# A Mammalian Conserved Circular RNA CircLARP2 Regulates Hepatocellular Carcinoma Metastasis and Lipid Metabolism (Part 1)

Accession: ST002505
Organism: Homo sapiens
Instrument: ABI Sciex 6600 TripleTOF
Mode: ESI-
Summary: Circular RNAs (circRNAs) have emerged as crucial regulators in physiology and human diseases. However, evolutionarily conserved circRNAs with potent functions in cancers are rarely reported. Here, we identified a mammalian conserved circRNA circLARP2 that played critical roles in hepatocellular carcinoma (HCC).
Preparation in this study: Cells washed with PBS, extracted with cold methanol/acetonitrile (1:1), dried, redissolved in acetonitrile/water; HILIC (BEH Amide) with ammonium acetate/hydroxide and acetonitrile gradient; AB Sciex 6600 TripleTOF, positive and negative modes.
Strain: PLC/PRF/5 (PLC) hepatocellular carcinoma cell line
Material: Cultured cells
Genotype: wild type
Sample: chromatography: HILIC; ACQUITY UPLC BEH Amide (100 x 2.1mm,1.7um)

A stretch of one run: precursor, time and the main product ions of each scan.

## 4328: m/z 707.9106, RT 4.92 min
116.071 [4]  156.990 [6]  214.044 [15]  216.049 [5]  218.023 [34]  315.998 [100]  316.998 [4]  412.000 [4]  413.976 [64]  511.949 [10]

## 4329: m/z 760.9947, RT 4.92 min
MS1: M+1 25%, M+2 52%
116.074 [8]  156.988 [16]  214.048 [100]  215.056 [4]  216.044 [4]  218.021 [8]  254.970 [6]  271.103 [65]  312.024 [17]  314.023 [4]  315.990 [21]  352.950 [4]  369.096 [10]  410.005 [20]  413.964 [6]  467.054 [22]  565.033 [6]

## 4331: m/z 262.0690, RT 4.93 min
59.018 [15]  72.012 [24]  74.022 [6]  93.036 [12]  106.043 [12]  107.054 [12]  119.051 [18]  147.052 [6]  163.044 [33]  180.068 [100]  202.047 [15]  202.061 [9]

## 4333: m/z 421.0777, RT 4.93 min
59.016 [11]  107.045 [4]  116.073 [100]  141.015 [40]  180.060 [4]  198.076 [33]  202.047 [62]  218.017 [27]

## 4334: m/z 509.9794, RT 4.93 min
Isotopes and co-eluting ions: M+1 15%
59.016 [8]  116.071 [100]  156.993 [16]  158.991 [6]  214.046 [43]  216.045 [15]  217.000 [3]

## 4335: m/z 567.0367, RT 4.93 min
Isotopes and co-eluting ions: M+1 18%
59.011 [3]  116.073 [100]  117.074 [5]  118.073 [3]  156.993 [10]  158.989 [3]  214.044 [69]  215.052 [3]  216.043 [23]  216.996 [3]  271.105 [40]  272.113 [5]  273.105 [12]  274.049 [3]

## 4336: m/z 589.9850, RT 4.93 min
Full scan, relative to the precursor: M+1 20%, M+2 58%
59.012 [6]  116.073 [36]  141.017 [28]  156.988 [12]  198.076 [100]  214.050 [39]  296.053 [10]

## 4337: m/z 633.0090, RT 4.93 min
59.012 [7]  116.073 [11]  141.018 [100]  142.020 [3]  142.976 [3]  156.990 [53]  158.989 [5]  198.074 [27]  214.048 [7]  218.026 [18]  238.991 [21]  240.998 [7]  278.939 [10]  336.964 [6]  338.971 [13]  376.907 [6]  437.049 [49]  474.992 [27]

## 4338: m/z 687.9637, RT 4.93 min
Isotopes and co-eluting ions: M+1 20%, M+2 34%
116.076 [7]  141.015 [57]  156.990 [32]  198.076 [100]  214.048 [49]  238.991 [17]  254.970 [3]  294.899 [3]  296.056 [37]  312.024 [7]  335.094 [3]  336.972 [12]  373.054 [4]  392.867 [7]  393.882 [3]  394.027 [29]  394.869 [6]  437.052 [3]

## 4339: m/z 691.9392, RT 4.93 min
116.074 [5]  141.020 [10]  156.999 [5]  198.070 [22]  214.046 [16]  218.021 [6]  238.987 [5]  296.053 [6]  300.022 [100]  312.024 [5]  316.003 [20]  394.024 [8]  398.003 [68]  413.976 [5]  437.052 [8]  439.046 [5]  474.998 [5]  495.976 [8]

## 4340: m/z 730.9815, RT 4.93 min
141.015 [100]  156.992 [46]  158.989 [10]  198.072 [7]  218.030 [7]  238.991 [53]  240.989 [10]  300.027 [12]  336.969 [67]  337.973 [10]  338.969 [47]  376.901 [10]  434.939 [21]  437.055 [30]  474.861 [10]  474.882 [10]  475.011 [72]  572.984 [23]

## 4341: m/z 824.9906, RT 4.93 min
141.013 [13]  156.988 [21]  218.021 [6]  238.987 [6]  239.000 [6]  254.977 [6]  315.991 [26]  316.006 [13]  336.959 [10]  373.057 [10]  413.970 [53]  437.055 [10]  471.032 [100]  472.036 [10]  475.020 [10]  511.949 [16]  569.002 [62]  629.927 [10]

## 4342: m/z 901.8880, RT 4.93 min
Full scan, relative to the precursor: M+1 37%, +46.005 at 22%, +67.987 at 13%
156.988 [21]  214.050 [100]  312.034 [21]  352.945 [35]  354.946 [21]  373.059 [14]  409.997 [66]  412.003 [60]  413.973 [21]  450.913 [14]  450.928 [21]  452.903 [14]  452.933 [14]  471.019 [28]  471.038 [21]  507.977 [28]  509.971 [35]  568.991 [21]

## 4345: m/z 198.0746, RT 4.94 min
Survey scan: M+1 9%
59.015 [4]  116.071 [100]

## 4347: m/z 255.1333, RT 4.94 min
59.014 [100]  116.071 [5]

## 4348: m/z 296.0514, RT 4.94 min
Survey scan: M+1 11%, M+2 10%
59.013 [25]  116.070 [100]

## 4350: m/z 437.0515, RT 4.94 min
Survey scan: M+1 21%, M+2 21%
59.014 [54]  141.015 [100]  143.024 [6]  156.990 [16]  158.987 [4]  163.042 [3]  180.066 [32]  218.019 [66]

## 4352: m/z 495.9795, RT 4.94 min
116.073 [31]  141.018 [15]  198.078 [58]  202.049 [100]  214.046 [11]  218.021 [91]  219.029 [4]  300.022 [76]  301.033 [4]

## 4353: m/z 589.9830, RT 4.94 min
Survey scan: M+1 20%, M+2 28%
59.013 [3]  116.073 [32]  141.015 [38]  156.990 [16]  198.074 [100]  202.051 [6]  214.050 [25]  218.021 [5]  238.991 [3]  296.053 [16]  300.024 [6]

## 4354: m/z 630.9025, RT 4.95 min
59.013 [8]  116.071 [3]  141.017 [100]  156.990 [46]  198.074 [17]  214.050 [5]  238.991 [31]  255.136 [7]  336.972 [13]

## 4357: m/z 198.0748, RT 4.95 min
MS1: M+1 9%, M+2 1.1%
59.018 [3]  116.074 [100]

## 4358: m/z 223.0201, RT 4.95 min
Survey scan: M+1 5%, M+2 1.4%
59.014 [100]  116.074 [4]

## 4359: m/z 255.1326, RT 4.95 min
59.013 [100]  116.071 [11]

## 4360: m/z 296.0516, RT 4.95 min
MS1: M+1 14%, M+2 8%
59.015 [14]  116.071 [100]

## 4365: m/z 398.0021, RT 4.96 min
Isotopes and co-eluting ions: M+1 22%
106.044 [3]  107.054 [6]  116.071 [67]  141.017 [4]  180.066 [6]  198.070 [17]  202.051 [100]  218.022 [79]

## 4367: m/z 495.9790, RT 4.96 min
59.015 [9]  116.068 [5]  141.015 [100]  156.992 [14]  198.074 [4]  202.049 [27]  218.022 [20]  255.134 [5]  300.025 [36]

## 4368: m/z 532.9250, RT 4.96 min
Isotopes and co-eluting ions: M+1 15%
59.014 [11]  116.074 [3]  141.017 [100]  156.990 [22]  198.072 [7]  238.994 [4]  255.130 [5]

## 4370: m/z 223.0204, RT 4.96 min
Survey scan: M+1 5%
59.016 [100]

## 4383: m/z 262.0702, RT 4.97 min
59.016 [7]  72.012 [20]  74.026 [4]  93.037 [14]  106.047 [15]  107.052 [29]  119.050 [62]  136.077 [4]  163.040 [85]  180.068 [100]  202.053 [26]

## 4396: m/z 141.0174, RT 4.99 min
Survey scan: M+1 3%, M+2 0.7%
59.016 [100]

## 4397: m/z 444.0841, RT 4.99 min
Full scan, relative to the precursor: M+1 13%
59.014 [18]  116.070 [56]  141.018 [27]  198.074 [100]

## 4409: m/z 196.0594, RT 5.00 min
59.017 [4]  114.059 [100]

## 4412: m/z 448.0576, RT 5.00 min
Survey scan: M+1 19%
202.047 [100]  284.048 [70]

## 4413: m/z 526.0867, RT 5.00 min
59.014 [5]  116.070 [21]  141.017 [31]  198.074 [100]  202.045 [4]  280.079 [8]  284.050 [5]

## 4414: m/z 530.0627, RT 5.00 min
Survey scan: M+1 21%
141.015 [5]  198.076 [26]  202.049 [35]  284.050 [100]  366.050 [13]

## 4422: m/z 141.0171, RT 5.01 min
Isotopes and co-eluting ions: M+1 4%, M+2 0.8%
59.017 [100]

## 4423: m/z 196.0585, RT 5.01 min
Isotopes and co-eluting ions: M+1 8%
59.013 [44]  114.056 [100]

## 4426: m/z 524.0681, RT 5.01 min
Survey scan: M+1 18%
59.014 [4]  114.054 [27]  141.015 [40]  196.058 [100]  223.021 [4]  278.062 [9]  284.048 [5]

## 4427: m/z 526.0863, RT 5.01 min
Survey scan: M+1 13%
114.051 [3]  116.070 [23]  141.017 [38]  196.056 [18]  198.074 [100]  223.017 [7]  280.074 [10]

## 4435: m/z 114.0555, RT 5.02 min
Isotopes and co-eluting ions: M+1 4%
59.015 [33]  114.059 [100]

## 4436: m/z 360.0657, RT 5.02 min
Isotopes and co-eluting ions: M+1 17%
59.013 [11]  114.056 [100]  141.015 [5]  196.058 [17]

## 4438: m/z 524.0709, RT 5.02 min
59.016 [5]  114.056 [22]  141.015 [38]  196.058 [100]  223.017 [4]  278.065 [6]

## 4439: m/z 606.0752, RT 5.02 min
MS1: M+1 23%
59.014 [3]  114.053 [6]  141.015 [50]  196.060 [100]  223.017 [14]  278.063 [31]  305.018 [8]  360.066 [28]

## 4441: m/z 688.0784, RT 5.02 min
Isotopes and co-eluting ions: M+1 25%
114.055 [6]  141.017 [59]  196.060 [100]  198.076 [8]  223.017 [30]  278.063 [39]  305.023 [44]  360.064 [81]  362.082 [4]  366.050 [4]  387.030 [11]  442.066 [37]

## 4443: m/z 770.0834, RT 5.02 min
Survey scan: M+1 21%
141.015 [29]  196.058 [25]  198.074 [6]  223.017 [27]  278.063 [34]  305.020 [60]  360.064 [86]  362.080 [8]  387.024 [56]  442.069 [100]  443.077 [5]  448.060 [4]  469.025 [8]  524.074 [30]  530.058 [4]  606.075 [6]

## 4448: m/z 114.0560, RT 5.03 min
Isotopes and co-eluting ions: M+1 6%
44.999 [100]  59.013 [100]  86.023 [100]  112.044 [100]

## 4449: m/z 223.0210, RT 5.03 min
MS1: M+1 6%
59.016 [100]

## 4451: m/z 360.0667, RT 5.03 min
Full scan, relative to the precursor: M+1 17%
59.014 [24]  114.056 [100]  141.019 [19]  196.058 [18]

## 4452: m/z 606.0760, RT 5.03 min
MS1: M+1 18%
114.056 [17]  141.015 [52]  196.060 [100]  223.021 [14]  278.060 [27]  305.018 [8]  360.061 [24]

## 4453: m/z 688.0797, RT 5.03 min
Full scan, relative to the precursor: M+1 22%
114.056 [5]  141.020 [58]  196.060 [100]  223.021 [32]  278.063 [49]  305.025 [53]  360.064 [93]  387.024 [11]  442.069 [32]  524.070 [3]

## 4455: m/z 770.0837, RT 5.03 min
141.019 [24]  196.058 [24]  223.019 [24]  278.060 [27]  305.023 [63]  360.064 [84]  387.027 [39]  410.994 [5]  442.069 [100]  469.031 [7]  524.074 [28]  606.061 [8]

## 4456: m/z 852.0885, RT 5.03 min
141.015 [15]  196.058 [17]  223.023 [14]  278.060 [15]  305.023 [57]  360.061 [61]  387.024 [45]  442.072 [100]  443.077 [4]  469.025 [29]  524.074 [86]  525.071 [4]  530.055 [3]  551.033 [7]  606.068 [32]  688.075 [15]

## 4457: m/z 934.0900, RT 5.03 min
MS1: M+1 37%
141.017 [11]  196.056 [8]  223.021 [7]  278.060 [3]  305.023 [33]  360.058 [26]  387.021 [56]  442.066 [77]  469.028 [34]  524.067 [71]  525.081 [3]  551.033 [28]  606.075 [100]  607.071 [9]  633.035 [11]  688.072 [46]  770.078 [24]

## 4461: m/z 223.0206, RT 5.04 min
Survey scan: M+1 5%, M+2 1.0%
59.018 [100]

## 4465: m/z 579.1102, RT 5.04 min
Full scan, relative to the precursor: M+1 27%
114.058 [21]  141.015 [23]  196.058 [100]  251.101 [47]  278.062 [8]  333.104 [9]  360.061 [5]  415.106 [4]

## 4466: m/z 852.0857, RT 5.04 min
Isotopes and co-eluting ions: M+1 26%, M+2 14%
141.018 [17]  196.056 [17]  223.017 [13]  251.106 [5]  278.058 [9]  305.025 [54]  360.061 [57]  387.027 [48]  442.069 [100]  469.021 [26]  524.067 [86]  525.081 [3]  551.030 [6]  606.071 [34]  688.090 [10]

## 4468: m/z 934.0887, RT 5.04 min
141.015 [6]  223.019 [7]  278.062 [5]  305.027 [29]  360.066 [18]  387.024 [61]  442.069 [89]  443.074 [4]  469.027 [36]  524.067 [73]  551.036 [27]  606.078 [100]  607.078 [5]  607.106 [3]  633.031 [12]  656.994 [4]  688.078 [53]  770.081 [23]

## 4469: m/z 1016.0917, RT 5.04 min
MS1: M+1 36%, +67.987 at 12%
305.027 [13]  360.066 [9]  387.024 [20]  442.069 [18]  469.024 [26]  524.070 [51]  551.040 [22]  606.078 [45]  633.038 [18]  688.075 [100]  715.045 [5]  770.085 [44]  852.083 [19]  934.063 [3]

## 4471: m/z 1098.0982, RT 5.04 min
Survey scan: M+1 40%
305.020 [5]  387.018 [12]  442.063 [8]  469.037 [17]  524.073 [14]  551.023 [24]  606.071 [37]  633.035 [27]  688.078 [43]  689.078 [5]  715.042 [26]  770.078 [100]  771.076 [7]  797.039 [9]  852.083 [41]  853.076 [3]  934.093 [34]  1016.077 [10]

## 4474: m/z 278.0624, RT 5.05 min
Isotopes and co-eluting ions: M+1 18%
59.017 [8]  114.058 [100]

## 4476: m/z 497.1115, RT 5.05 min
59.015 [15]  60.018 [4]  114.055 [49]  141.015 [26]  142.021 [14]  196.062 [100]  197.061 [4]  251.103 [60]

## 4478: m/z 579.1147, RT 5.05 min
114.055 [8]  141.018 [100]  196.060 [41]  223.019 [32]  251.101 [20]  278.060 [5]  305.020 [19]  333.104 [4]

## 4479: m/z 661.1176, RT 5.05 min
114.056 [8]  141.015 [26]  196.058 [100]  223.023 [4]  251.099 [45]  278.062 [24]  305.015 [4]  333.101 [17]  360.061 [28]  415.103 [21]  497.113 [6]

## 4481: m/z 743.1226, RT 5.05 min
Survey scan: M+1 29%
114.055 [4]  141.017 [28]  196.058 [100]  197.067 [4]  223.023 [18]  251.103 [22]  278.065 [29]  305.020 [34]  333.104 [16]  360.064 [96]  387.032 [6]  415.106 [57]  442.072 [35]  497.110 [39]  524.067 [4]  579.115 [9]

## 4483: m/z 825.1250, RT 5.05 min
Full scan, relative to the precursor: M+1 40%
141.017 [18]  196.058 [42]  223.021 [15]  278.062 [40]  305.022 [26]  333.104 [15]  360.064 [100]  387.035 [21]  410.997 [20]  415.103 [53]  442.060 [81]  492.995 [14]  497.110 [93]  524.067 [29]  574.984 [11]  579.105 [50]  606.078 [7]  661.110 [21]

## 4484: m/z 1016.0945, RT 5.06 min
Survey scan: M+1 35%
141.015 [4]  278.062 [4]  305.025 [14]  360.069 [10]  387.024 [21]  442.063 [26]  469.024 [24]  497.107 [4]  524.064 [42]  551.033 [18]  606.074 [43]  633.035 [23]  688.071 [100]  689.074 [7]  715.034 [9]  770.081 [54]  852.091 [23]  934.093 [4]

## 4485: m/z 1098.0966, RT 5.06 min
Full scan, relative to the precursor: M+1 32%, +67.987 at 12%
305.025 [6]  387.021 [11]  442.066 [8]  469.024 [14]  524.070 [15]  551.033 [20]  606.074 [30]  633.038 [19]  688.078 [43]  715.042 [16]  770.081 [100]  771.076 [5]  797.023 [5]  852.083 [40]  934.084 [23]  1016.086 [6]

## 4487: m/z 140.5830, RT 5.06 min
59.017 [100]

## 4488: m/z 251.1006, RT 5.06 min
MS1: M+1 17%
59.013 [93]  114.056 [100]

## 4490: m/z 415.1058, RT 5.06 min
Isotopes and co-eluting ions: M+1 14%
59.014 [100]  114.054 [42]  141.015 [72]  196.062 [12]  251.101 [10]

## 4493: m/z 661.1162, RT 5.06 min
141.017 [100]  196.060 [31]  223.021 [27]  251.097 [9]  278.062 [11]  305.022 [18]  333.112 [5]  360.069 [6]  415.100 [5]

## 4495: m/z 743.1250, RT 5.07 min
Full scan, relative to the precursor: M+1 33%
141.018 [47]  196.056 [30]  223.019 [51]  251.101 [6]  278.060 [16]  305.022 [100]  333.104 [11]  360.061 [24]  387.024 [66]  415.112 [20]  442.072 [11]  469.033 [9]  497.106 [16]  579.115 [3]

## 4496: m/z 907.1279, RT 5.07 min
141.018 [20]  196.056 [42]  223.021 [14]  278.065 [24]  305.020 [36]  333.094 [15]  360.063 [67]  387.024 [34]  415.097 [37]  442.066 [85]  469.033 [26]  497.103 [62]  524.073 [58]  579.115 [100]  606.067 [27]  661.109 [47]  688.071 [10]  743.120 [24]

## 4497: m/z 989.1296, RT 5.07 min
141.022 [13]  196.060 [12]  305.020 [17]  360.063 [36]  387.018 [31]  415.100 [11]  442.063 [100]  469.030 [16]  497.113 [41]  524.067 [46]  551.026 [19]  579.118 [66]  606.081 [52]  661.109 [96]  688.089 [45]  743.116 [76]  770.085 [19]  825.126 [49]
